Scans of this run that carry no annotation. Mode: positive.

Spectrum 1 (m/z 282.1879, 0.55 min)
1. 86.0952; 35
2. 103.0756; 6
3. 107.0819; 5
4. 119.0835; 8
5. 132.1010; 100
6. 133.1019; 19
7. 138.1295; 7
8. 149.0806; 6
9. 235.0431; 6
10. 237.0123; 5
11. 242.8529; 6
12. 253.0900; 6

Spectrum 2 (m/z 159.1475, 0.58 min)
1. 106.9890; 24
2. 115.9782; 7
3. 116.9785; 11
4. 125.0032; 18
5. 125.0791; 7
6. 128.9487; 15
7. 131.9701; 8
8. 135.9454; 17
9. 141.9568; 7
10. 142.0845; 15
11. 142.1218; 8
12. 147.0323; 8
13. 152.9926; 17
14. 159.1479; 100

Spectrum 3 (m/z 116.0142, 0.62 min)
1. 97.0631; 12
2. 100.9860; 5
3. 104.0280; 17
4. 113.0332; 23
5. 116.0139; 100

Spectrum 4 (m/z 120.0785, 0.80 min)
1. 103.0537; 11
2. 120.0778; 100

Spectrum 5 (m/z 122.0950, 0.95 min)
1. 105.0704; 12
2. 116.9620; 4
3. 120.0772; 8
4. 122.0954; 100

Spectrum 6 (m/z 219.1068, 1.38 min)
1. 158.0774; 20
2. 176.9695; 20
3. 191.0258; 30
4. 191.0521; 17
5. 202.0990; 14
6. 217.0995; 59
7. 219.1084; 100

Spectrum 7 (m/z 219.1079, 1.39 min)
1. 159.0071; 24
2. 177.0127; 19
3. 217.1013; 100
4. 219.1042; 80

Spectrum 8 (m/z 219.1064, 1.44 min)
1. 128.9507; 12
2. 172.1277; 12
3. 176.9337; 13
4. 200.0906; 19
5. 202.9115; 16
6. 217.1001; 100
7. 219.1057; 60

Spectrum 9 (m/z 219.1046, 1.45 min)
1. 84.9558; 14
2. 131.0497; 10
3. 137.9205; 10
4. 149.0110; 26
5. 154.9390; 19
6. 172.0976; 15
7. 177.0149; 16
8. 178.9203; 12
9. 194.9401; 10
10. 195.0196; 15
11. 216.1231; 18
12. 216.8702; 10
13. 217.1044; 44
14. 219.1075; 100

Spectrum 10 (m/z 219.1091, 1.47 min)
1. 131.0012; 15
2. 148.0531; 14
3. 177.0155; 17
4. 196.9169; 15
5. 202.1050; 14
6. 216.9513; 15
7. 217.1010; 100
8. 219.1060; 27

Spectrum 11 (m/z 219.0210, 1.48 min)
1. 130.0448; 9
2. 143.0425; 6
3. 144.9067; 5
4. 159.0005; 9
5. 177.0031; 5
6. 186.9228; 6
7. 204.0827; 10
8. 216.9598; 7
9. 217.1037; 100

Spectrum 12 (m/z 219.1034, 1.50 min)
1. 125.8739; 16
2. 134.9580; 13
3. 159.0067; 11
4. 193.0655; 11
5. 194.9400; 32
6. 202.9081; 11
7. 207.9581; 21
8. 217.1013; 100

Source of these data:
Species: Homo sapiens
Instrument: maXis impact HD
Preparation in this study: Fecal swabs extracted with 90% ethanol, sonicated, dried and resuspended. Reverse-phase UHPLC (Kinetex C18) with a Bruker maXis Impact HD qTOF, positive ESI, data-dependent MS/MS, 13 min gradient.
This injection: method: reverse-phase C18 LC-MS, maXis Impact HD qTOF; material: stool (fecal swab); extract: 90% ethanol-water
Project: American Gut Phase 1 - Metabolomics
Repository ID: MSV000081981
